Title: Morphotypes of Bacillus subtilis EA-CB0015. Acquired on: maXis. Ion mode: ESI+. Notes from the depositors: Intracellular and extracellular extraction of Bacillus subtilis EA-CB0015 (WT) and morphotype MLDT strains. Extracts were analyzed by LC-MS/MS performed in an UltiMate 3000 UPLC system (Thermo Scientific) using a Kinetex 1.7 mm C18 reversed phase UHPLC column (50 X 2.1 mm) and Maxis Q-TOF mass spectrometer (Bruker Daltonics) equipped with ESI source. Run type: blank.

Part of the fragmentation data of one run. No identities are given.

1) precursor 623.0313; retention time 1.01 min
above 50% of base peak: m/z 540.0060,623.0325
15-50%: m/z 393.9694,455.9875,475.9938,477.9896,558.0168
4-15%: m/z 289.9431,331.9524,351.9605,413.9770,415.9719,457.9814,541.0080

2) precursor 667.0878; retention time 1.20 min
above 50% of base peak: m/z 622.0319
4-15%: m/z 540.0059,623.0311
below 4%: m/z 413.9738,415.9802,455.9885,475.9847,477.9918,558.0189,624.0555

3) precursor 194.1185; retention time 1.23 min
above 50% of base peak: m/z 135.0484,163.0417
15-50%: m/z 133.0304
4-15%: m/z 105.0408,107.0570,164.0433
below 4%: m/z 97.0661,101.0665,120.0229,121.0315,122.0272,136.1212,149.0595,150.9466

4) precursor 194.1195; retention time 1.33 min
above 50% of base peak: m/z 135.0482,163.0409
15-50%: m/z 133.0324
4-15%: m/z 107.0517,108.0569,114.9799,117.9335,157.1418,176.1551,180.9891,192.0731
below 4%: m/z 95.0330,152.0651

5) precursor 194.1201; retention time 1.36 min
above 50% of base peak: m/z 135.0468,163.0389
4-15%: m/z 95.0583,105.0385,107.0500,108.0595,116.9735,120.0220,120.0494,133.0302,136.0513,165.0579,169.9801,174.1568

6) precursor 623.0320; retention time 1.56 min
above 50% of base peak: m/z 540.0059,623.0321
15-50%: m/z 393.9695,455.9867,475.9927,477.9891,558.0156
4-15%: m/z 289.9423,331.9539,351.9594,413.9754,415.9715,457.9833,541.0077

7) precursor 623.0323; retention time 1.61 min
above 50% of base peak: m/z 540.0052,623.0315
15-50%: m/z 393.9696,455.9867,475.9928,477.9885,558.0167
4-15%: m/z 289.9423,331.9522,351.9579,413.9758,415.9704,457.9818,541.0082

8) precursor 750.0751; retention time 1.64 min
above 50% of base peak: m/z 129.0554
15-50%: m/z 622.0287
4-15%: m/z 128.0725,129.0244,132.0824,484.8012,509.8436,644.0178,664.7591,685.9753,705.9888,706.0350,706.9821

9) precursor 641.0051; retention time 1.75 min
above 50% of base peak: m/z 602.0266
15-50%: m/z 540.0032,562.0056
4-15%: m/z 166.9749,207.0479,249.1034,251.1356,279.2370,486.8802,518.0354,603.0253,604.0372,622.0153,630.9960

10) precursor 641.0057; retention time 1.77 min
above 50% of base peak: m/z 602.0318
15-50%: m/z 390.8940,641.0068
4-15%: m/z 95.0924,252.9670,343.0963,472.7394,488.2018,518.0185,540.0200,603.0104,622.0455

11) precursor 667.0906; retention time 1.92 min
above 50% of base peak: m/z 622.0277
15-50%: m/z 623.0281
4-15%: m/z 393.9659,540.0090
below 4%: m/z 203.0073,248.9787,331.1891,333.9647,434.9566,455.9964,477.9923,558.0200,621.8960,624.0658

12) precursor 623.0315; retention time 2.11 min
above 50% of base peak: m/z 540.0060,623.0325
15-50%: m/z 393.9700,415.9713,455.9871,475.9941,477.9894,558.0177
4-15%: m/z 289.9430,331.9532,351.9603,413.9757,457.9844,541.0086

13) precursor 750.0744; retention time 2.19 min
above 50% of base peak: m/z 129.0554
15-50%: m/z 622.0295
4-15%: m/z 108.0437,130.0903,201.0110,275.9632,379.1822,380.9531,403.0643,539.9168,544.9318,619.0383,644.0042,645.9792

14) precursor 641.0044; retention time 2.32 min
above 50% of base peak: m/z 602.0203
15-50%: m/z 603.0297
4-15%: m/z 212.1443,258.9683,349.1568,350.8801,485.8198,516.2131,538.0198,539.0199,558.0178,622.0621,640.9963

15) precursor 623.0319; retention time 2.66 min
above 50% of base peak: m/z 540.0059,623.0318
15-50%: m/z 393.9702,413.9760,455.9867,475.9937,477.9899,558.0159
4-15%: m/z 289.9416,331.9535,351.9591,415.9723,457.9834,541.0085

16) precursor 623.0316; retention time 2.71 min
above 50% of base peak: m/z 540.0054,623.0310
15-50%: m/z 393.9695,455.9865,475.9936,477.9890,558.0176
4-15%: m/z 289.9438,331.9528,351.9588,413.9767,415.9728,457.9826,541.0088

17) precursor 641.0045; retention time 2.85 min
above 50% of base peak: m/z 602.0204
4-15%: m/z 112.0429,115.0812,261.1147,288.0996,290.0372,362.0226,393.9705,448.9774,509.0564,582.0134,602.1559,603.0200,617.9785

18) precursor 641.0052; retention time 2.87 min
above 50% of base peak: m/z 602.0259
4-15%: m/z 175.0376,311.8799,340.1348,538.0125,540.0015,562.0034,581.9976,583.0295,603.0295,619.8876,621.9624,638.9637,641.0131

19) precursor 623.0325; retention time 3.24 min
above 50% of base peak: m/z 540.0063,623.0320
15-50%: m/z 393.9698,413.9769,455.9859,475.9925,477.9880,558.0172
4-15%: m/z 289.9442,331.9535,351.9596,415.9719,457.9818,541.0100

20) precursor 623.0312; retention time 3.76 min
above 50% of base peak: m/z 540.0061,623.0323
15-50%: m/z 393.9703,413.9761,415.9717,455.9874,475.9933,477.9891,558.0161
4-15%: m/z 289.9436,331.9544,351.9600,457.9838,541.0087

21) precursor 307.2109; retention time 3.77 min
above 50% of base peak: m/z 171.0164
15-50%: m/z 155.0221
4-15%: m/z 118.0463,121.0234,155.0024,156.0251,157.0026,157.0207,172.0107,173.0060,189.0252,199.0272,239.1101,240.1172

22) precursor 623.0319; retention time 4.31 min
above 50% of base peak: m/z 540.0051,623.0316
15-50%: m/z 393.9701,455.9875,475.9929,477.9885,558.0157
4-15%: m/z 289.9430,331.9514,351.9597,413.9760,415.9718,457.9822,541.0064

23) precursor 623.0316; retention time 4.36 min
above 50% of base peak: m/z 540.0054,623.0313
15-50%: m/z 393.9683,455.9863,475.9932,477.9885,558.0159
4-15%: m/z 289.9435,331.9520,351.9587,413.9766,415.9702,457.9825,541.0090

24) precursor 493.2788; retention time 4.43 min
above 50% of base peak: m/z 135.0845,209.1181
4-15%: m/z 107.0560,136.0846,145.0662,161.0985,173.1012,191.1060,210.1227
below 4%: m/z 133.0141,181.0867,192.1024,211.1206,341.1821

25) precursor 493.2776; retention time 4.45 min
above 50% of base peak: m/z 135.0820,209.1182
15-50%: m/z 173.0991
4-15%: m/z 107.0518,136.0873,161.0986,162.9979,210.1169,241.0985,265.1394,305.1742,375.1878,399.7977,419.1711

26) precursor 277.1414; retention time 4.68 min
above 50% of base peak: m/z 219.0569
15-50%: m/z 201.0464
4-15%: m/z 149.0261,173.0540,220.0600,277.1451
below 4%: m/z 129.0690,151.0211,188.9809,202.0489,219.0166,220.0356,235.1638,251.1067

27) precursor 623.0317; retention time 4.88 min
above 50% of base peak: m/z 540.0067,623.0332
15-50%: m/z 393.9705,413.9759,415.9726,455.9863,475.9951,477.9890,558.0160
4-15%: m/z 289.9438,331.9528,351.9592,395.9637,541.0102

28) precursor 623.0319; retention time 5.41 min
above 50% of base peak: m/z 540.0057,623.0323
15-50%: m/z 393.9697,415.9713,455.9862,475.9936,477.9892,558.0157
4-15%: m/z 289.9433,331.9529,351.9603,413.9757,457.9832,541.0092

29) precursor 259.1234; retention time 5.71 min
above 50% of base peak: m/z 167.0749
4-15%: m/z 166.0654,168.0762,259.1245
below 4%: m/z 103.0927,129.0693,139.0576,154.0696,181.0789,183.0934,185.1051,192.9883,217.0868,219.0290

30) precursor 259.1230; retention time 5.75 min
above 50% of base peak: m/z 167.0749
15-50%: m/z 166.0670
4-15%: m/z 168.0781,169.0909,181.0757,184.1025,259.1223
below 4%: m/z 154.0721,155.0748,172.0039,182.0886,211.1026,228.1733,257.0630

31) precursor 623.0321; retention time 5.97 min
above 50% of base peak: m/z 540.0049,623.0314
15-50%: m/z 393.9693,413.9754,455.9862,475.9918,477.9876,558.0154
4-15%: m/z 289.9417,331.9528,351.9600,415.9706,457.9807,541.0070

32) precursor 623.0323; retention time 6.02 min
above 50% of base peak: m/z 540.0056,623.0313
15-50%: m/z 393.9693,413.9760,415.9724,455.9872,475.9928,477.9888,558.0162
4-15%: m/z 289.9416,331.9528,351.9602,457.9832,541.0086

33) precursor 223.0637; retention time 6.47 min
above 50% of base peak: m/z 207.0318,209.0189
15-50%: m/z 149.0320,149.0759,161.1020,163.0800,168.0018,171.0045,180.9943,203.1597,208.0345

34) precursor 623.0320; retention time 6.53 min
above 50% of base peak: m/z 540.0073,623.0338
15-50%: m/z 393.9706,413.9768,455.9866,475.9951,477.9891,558.0165
4-15%: m/z 289.9426,331.9537,351.9601,415.9732,457.9829,541.0084

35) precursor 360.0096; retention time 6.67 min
above 50% of base peak: m/z 358.3686
4-15%: m/z 106.0881,251.2414,340.3542,341.2484,342.3680
below 4%: m/z 133.0345,134.0927,164.0362,167.0254,171.1415,233.2331,325.2059,341.3616

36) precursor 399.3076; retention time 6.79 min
above 50% of base peak: m/z 399.3083
4-15%: m/z 109.1066,164.0318,169.0977,185.0067,215.0674,235.2320,254.9306,274.9509,283.1289,286.8714,327.2142,393.9747,394.1298

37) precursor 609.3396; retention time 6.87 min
above 50% of base peak: m/z 609.3374
4-15%: m/z 151.0059,252.1205,283.2626,607.3233
below 4%: m/z 151.1007,168.1167,174.8830,175.1101,230.8728,267.1211,310.3037,429.1165,483.2313

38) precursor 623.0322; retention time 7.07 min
above 50% of base peak: m/z 540.0056,623.0303
15-50%: m/z 393.9701,455.9875,475.9942,477.9884,558.0162
4-15%: m/z 289.9413,331.9547,351.9585,353.9547,413.9751,415.9713,541.0078

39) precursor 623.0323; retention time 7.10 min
above 50% of base peak: m/z 540.0056,623.0328
15-50%: m/z 393.9695,413.9763,455.9872,475.9933,477.9888,558.0164
4-15%: m/z 289.9426,331.9535,351.9583,415.9727,457.9792,541.0084

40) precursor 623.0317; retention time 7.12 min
above 50% of base peak: m/z 540.0059,623.0310
15-50%: m/z 393.9698,413.9757,415.9709,455.9869,475.9919,477.9871,558.0169
4-15%: m/z 289.9424,331.9532,351.9598,457.9789,541.0107

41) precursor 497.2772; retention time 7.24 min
above 50% of base peak: m/z 497.2749
15-50%: m/z 441.2141
4-15%: m/z 97.1086,111.0844,196.1840,217.1280,313.2029,385.1471,396.0333,437.1902,442.2181,443.2190,478.8240,494.5375

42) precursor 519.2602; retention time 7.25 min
above 50% of base peak: m/z 519.2609
15-50%: m/z 307.1047,363.1748
4-15%: m/z 116.0677,142.1616,156.9837,179.1078,189.1287,191.0711,251.0432,252.0504,364.1793,461.3152,516.3663

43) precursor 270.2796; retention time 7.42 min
above 50% of base peak: m/z 270.2771
4-15%: m/z 100.0688,109.1057,116.9836,124.1189,143.0942,148.0909,149.0962,174.0691,201.9850,211.0900,226.1501,227.1213,252.2277

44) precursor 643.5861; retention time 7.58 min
above 50% of base peak: m/z 171.0164
15-50%: m/z 283.2643,391.3056
4-15%: m/z 137.0107,153.0058,155.0238,172.0193,173.0186,255.2262,284.2667,311.2955,392.3093,643.5900
below 4%: m/z 389.2891

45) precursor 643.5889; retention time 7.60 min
above 50% of base peak: m/z 171.0172
15-50%: m/z 155.0229,172.0143,283.2633,391.3071,392.3069
4-15%: m/z 121.0208,137.0081,139.0336,156.9936,173.0087,255.2355,311.2924,393.3114

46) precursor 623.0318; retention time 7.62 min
above 50% of base peak: m/z 540.0054,623.0312
15-50%: m/z 331.9538,393.9698,415.9718,455.9858,475.9927,477.9876,558.0151
4-15%: m/z 351.9583,353.9525,413.9772,457.9824,541.0099

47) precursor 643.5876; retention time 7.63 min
above 50% of base peak: m/z 171.0154
15-50%: m/z 153.0071,155.0203,283.2622,391.3086
4-15%: m/z 137.0106,172.0067,255.2281,256.2357,284.2670,311.2953,373.2954,392.3035,643.5943

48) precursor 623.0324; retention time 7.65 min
above 50% of base peak: m/z 540.0066,623.0322
15-50%: m/z 393.9704,413.9766,415.9731,455.9861,475.9932,477.9899,558.0154
4-15%: m/z 289.9455,331.9550,351.9583,457.9815,541.0096

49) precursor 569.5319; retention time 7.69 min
above 50% of base peak: m/z 569.5303
15-50%: m/z 317.2518
4-15%: m/z 117.0427,117.0769,274.2760,313.2888,318.2494
below 4%: m/z 97.0507,103.0618,135.0795,145.1125,302.3105,331.3083,551.5121

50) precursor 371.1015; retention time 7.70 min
above 50% of base peak: m/z 285.0099
15-50%: m/z 267.0003,268.9775,286.0111,287.0103,299.0642,303.0178
4-15%: m/z 167.0541,269.9832,281.0527,283.0305,300.0771,304.0238,305.0186

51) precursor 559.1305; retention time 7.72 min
above 50% of base peak: m/z 559.1324
15-50%: m/z 357.0651
4-15%: m/z 223.0656,224.0613,225.0505,225.0583,226.0461,227.0320,285.0054,287.0066,299.0649,300.0703,301.0614,358.0654

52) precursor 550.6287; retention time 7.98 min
above 50% of base peak: m/z 550.6263
4-15%: m/z 113.0634,137.1001,147.0877,149.1395,170.0561,209.1145,233.0773,277.1067,287.2267,311.2844,383.2792,493.2097,506.5235

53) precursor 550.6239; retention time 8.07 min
above 50% of base peak: m/z 550.6246
4-15%: m/z 98.0677,123.0520,161.1025,180.1838,213.0205,223.0665,237.1114,257.2337,282.2629,286.7913,299.0630,455.4397,548.6140

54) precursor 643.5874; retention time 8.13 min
above 50% of base peak: m/z 171.0159
15-50%: m/z 155.0220,391.3071
4-15%: m/z 137.0063,153.0049,156.0200,172.0154,173.0129,283.2646,284.2601,311.2955,392.3065,643.5869
below 4%: m/z 157.0027

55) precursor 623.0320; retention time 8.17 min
above 50% of base peak: m/z 540.0051,623.0326
15-50%: m/z 393.9696,413.9765,415.9717,455.9860,475.9925,477.9889,558.0172
4-15%: m/z 289.9442,331.9524,351.9590,457.9821,541.0121

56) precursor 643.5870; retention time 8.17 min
above 50% of base peak: m/z 171.0167
15-50%: m/z 155.0225,172.0158,391.3035
4-15%: m/z 121.0169,137.0114,139.0247,153.0084,173.0136,283.2642,284.2639,392.3050,643.5878
below 4%: m/z 172.9940

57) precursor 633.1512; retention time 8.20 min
above 50% of base peak: m/z 633.1522
15-50%: m/z 299.0627,356.0711
4-15%: m/z 223.0661,224.0587,225.0548,227.0441,285.0084,286.0144,287.0123,300.0627,301.0563,303.0191,357.0594

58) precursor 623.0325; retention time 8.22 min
above 50% of base peak: m/z 540.0046,623.0318
15-50%: m/z 393.9689,415.9738,455.9857,475.9928,477.9893,558.0161
4-15%: m/z 289.9416,331.9511,351.9604,413.9757,457.9846,541.0057

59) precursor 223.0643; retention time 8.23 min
above 50% of base peak: m/z 155.9758,169.0386,177.9589,207.0312,209.0261
15-50%: m/z 107.0664,121.0824,137.0828,164.9490,167.9920,177.1434,178.9577,195.1187,198.9891

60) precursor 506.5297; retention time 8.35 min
above 50% of base peak: m/z 506.5244
4-15%: m/z 111.1181,177.0956,205.1998,228.9310,249.1172,256.2562,257.2640,268.2961,335.1562,400.7983,409.1759,445.1606,494.8340

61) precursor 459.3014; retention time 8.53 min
above 50% of base peak: m/z 235.0538,291.1147,347.1743
15-50%: m/z 171.0175
4-15%: m/z 137.0144,149.0618,155.0213,179.0651,197.0751,233.1176,234.9840,239.1133,292.1151,348.1832

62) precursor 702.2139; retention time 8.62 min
above 50% of base peak: m/z 223.0643,225.0456,285.0076,299.0621,355.0696,356.0688,359.0297
15-50%: m/z 167.0562,300.0634,303.0181,357.0667,371.0979,373.0674
4-15%: m/z 445.1207

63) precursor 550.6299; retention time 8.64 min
above 50% of base peak: m/z 550.6277
15-50%: m/z 282.2797,296.2598
4-15%: m/z 115.0853,158.1555,193.0749,279.0620,281.0959,281.2883,298.2743,298.3404,299.3062,313.2878,548.5994

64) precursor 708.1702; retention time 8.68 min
above 50% of base peak: m/z 708.1714
15-50%: m/z 301.0595,311.2964,357.0642
4-15%: m/z 123.0434,225.0373,285.0108,286.0142,287.0085,335.1855,358.0607,361.0185,543.2524,551.5009

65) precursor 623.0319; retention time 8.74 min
above 50% of base peak: m/z 540.0061,623.0316
15-50%: m/z 393.9701,413.9753,415.9715,455.9857,475.9923,477.9893,558.0163
4-15%: m/z 269.9361,289.9446,331.9533,351.9596,541.0099

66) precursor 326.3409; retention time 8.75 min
above 50% of base peak: m/z 326.3388
4-15%: m/z 107.0910,123.0818,169.0845,178.0211,194.0307,198.0854,243.8895,256.8978,284.3372

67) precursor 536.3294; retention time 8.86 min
above 50% of base peak: m/z 253.0427,309.1041,365.1669
15-50%: m/z 282.2779,310.1081
4-15%: m/z 147.1213,254.0469,271.0572,327.1150,366.1718,421.2296,499.2728
below 4%: m/z 367.1707,383.1773

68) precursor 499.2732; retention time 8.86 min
above 50% of base peak: m/z 499.2744
15-50%: m/z 497.3827
4-15%: m/z 155.0205,171.0172,173.0067,191.1908
below 4%: m/z 107.0914,137.0584,167.0404,189.1292,189.1795,222.9996,320.2210,398.0368

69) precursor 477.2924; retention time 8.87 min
above 50% of base peak: m/z 253.0425
15-50%: m/z 309.1052,365.1682
4-15%: m/z 147.1200,254.0467,310.1072,366.1700
below 4%: m/z 171.0184,177.0134,271.0533,309.0608,327.1120

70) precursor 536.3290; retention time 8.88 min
above 50% of base peak: m/z 253.0425,309.1040,365.1665
15-50%: m/z 366.1693
4-15%: m/z 147.1179,254.0461,271.0527,282.2823,310.1081,327.1148,421.2287
below 4%: m/z 311.1082,383.1782,499.2665

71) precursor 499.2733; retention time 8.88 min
above 50% of base peak: m/z 499.2749
4-15%: m/z 95.0939,121.0292,171.0199,254.0538,256.0515,461.3026
below 4%: m/z 123.0512,128.0730,156.0089,172.9944,179.0670,199.1971,241.1983

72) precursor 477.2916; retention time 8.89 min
above 50% of base peak: m/z 253.0433
15-50%: m/z 309.1035
4-15%: m/z 147.1186,171.0164,254.0464,271.0529,310.1041,365.1681
below 4%: m/z 148.1249,177.0100,327.1132,366.1615

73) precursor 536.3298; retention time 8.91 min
above 50% of base peak: m/z 253.0424,309.1064,365.1676
15-50%: m/z 282.2806,310.1093,366.1727
4-15%: m/z 147.1180,254.0482,327.1114,365.1099,383.1745,421.2230,422.2273,499.2799

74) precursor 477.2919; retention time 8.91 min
above 50% of base peak: m/z 253.0438
15-50%: m/z 171.0181,309.1055
4-15%: m/z 147.1188,155.0269,161.1353,183.1484,251.0954,254.0480,271.0547,310.1066,365.1527,366.1733,474.4083

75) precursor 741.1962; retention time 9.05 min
above 50% of base peak: m/z 299.0624
15-50%: m/z 167.0574,225.0438,239.0947,300.0634,344.9772,359.0278,360.0291,415.0366
4-15%: m/z 149.0471,281.0487,301.0587,355.0697,361.0252

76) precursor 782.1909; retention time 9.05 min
above 50% of base peak: m/z 782.1884
4-15%: m/z 167.0562,198.9738,223.0652,225.0539,299.0660,300.0613,301.0599,355.0682,356.0707,357.0651,358.0689,359.0278,361.0313

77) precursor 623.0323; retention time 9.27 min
above 50% of base peak: m/z 540.0043,623.0316
15-50%: m/z 393.9688,413.9765,415.9711,455.9861,475.9938,477.9876,558.0176
4-15%: m/z 289.9425,331.9538,351.9589,457.9828,541.0116

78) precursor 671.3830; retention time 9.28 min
above 50% of base peak: m/z 283.2635,311.2939,671.3827
15-50%: m/z 284.2661,312.2953,668.6228
4-15%: m/z 237.1111,283.1181,299.0562,313.2943,314.1343,551.4991,669.2672,669.6073

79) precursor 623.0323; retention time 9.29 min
above 50% of base peak: m/z 540.0045,623.0309
15-50%: m/z 331.9525,393.9681,413.9748,415.9714,455.9879,475.9934,477.9885,558.0170
4-15%: m/z 289.9436,351.9593,457.9789,541.0078

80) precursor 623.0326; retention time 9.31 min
above 50% of base peak: m/z 540.0057,623.0336
15-50%: m/z 393.9697,413.9758,455.9876,475.9945,477.9898,558.0171
4-15%: m/z 289.9417,331.9536,351.9594,415.9710,457.9829,541.0061

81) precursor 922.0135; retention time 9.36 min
above 50% of base peak: m/z 922.0158
4-15%: m/z 109.0715,136.0474,175.1138,186.8977,226.2114,239.0949,251.1202,255.0042,293.1342,359.0318,429.0901,492.4229,535.1411

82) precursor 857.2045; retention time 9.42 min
above 50% of base peak: m/z 855.2090,857.2097
15-50%: m/z 356.0674,357.0685
4-15%: m/z 223.0645,225.0589,285.0089,299.0612,300.0629,301.0599,358.0653,359.0184,361.0347,855.1260

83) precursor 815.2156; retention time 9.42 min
above 50% of base peak: m/z 239.0956,299.0616,355.0690
15-50%: m/z 167.0583,225.0409,240.1014,281.0521,285.0103,300.0629,356.0703,357.0621,359.0275,373.0856,415.0351

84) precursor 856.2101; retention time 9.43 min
above 50% of base peak: m/z 856.2082
15-50%: m/z 299.0627,300.0623,355.0703,356.0699,357.0653,359.0299,361.0255
4-15%: m/z 223.0650,225.0448,285.0107,301.0609,358.0670,360.0234

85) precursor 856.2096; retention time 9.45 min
above 50% of base peak: m/z 856.2110
15-50%: m/z 167.0574,299.0638,300.0656,301.0644,355.0721,356.0728,357.0667,358.0663,359.0248,360.0272,361.0264
4-15%: m/z 223.0655,375.0792

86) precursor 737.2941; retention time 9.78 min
above 50% of base peak: m/z 569.3792
15-50%: m/z 457.2511,565.5098,570.3810
4-15%: m/z 191.0836,210.0306,299.2541,313.2688,458.2561,566.5165,569.2974,571.3873
below 4%: m/z 192.9773,567.5011

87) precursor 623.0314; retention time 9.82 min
above 50% of base peak: m/z 540.0049,623.0340
15-50%: m/z 393.9707,413.9757,415.9728,455.9852,475.9913,477.9883,558.0125
4-15%: m/z 289.9382,291.9396,331.9543,351.9609,541.0048

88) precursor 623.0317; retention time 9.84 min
above 50% of base peak: m/z 540.0059,623.0312
15-50%: m/z 351.9588,393.9698,413.9763,415.9732,455.9869,475.9938,477.9869,558.0153
4-15%: m/z 331.9559,457.9806,478.9954,541.0070

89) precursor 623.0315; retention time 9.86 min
above 50% of base peak: m/z 540.0048,623.0284
15-50%: m/z 331.9530,351.9611,393.9695,413.9731,415.9715,455.9864,475.9928,477.9874,558.0160
4-15%: m/z 289.9426,353.9572,541.0040

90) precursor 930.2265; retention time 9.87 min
above 50% of base peak: m/z 355.0694,356.0708,357.0659,930.2284
15-50%: m/z 167.0572,285.0088,299.0620,301.0574,358.0650,359.0270,360.0280,361.0207,373.0948,431.0881

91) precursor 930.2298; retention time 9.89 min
above 50% of base peak: m/z 930.2305
15-50%: m/z 167.0592,299.0588,300.0621,355.0676,356.0693,357.0679,358.0677,359.0323,360.0286,361.0274,371.0989,372.1013,373.0886
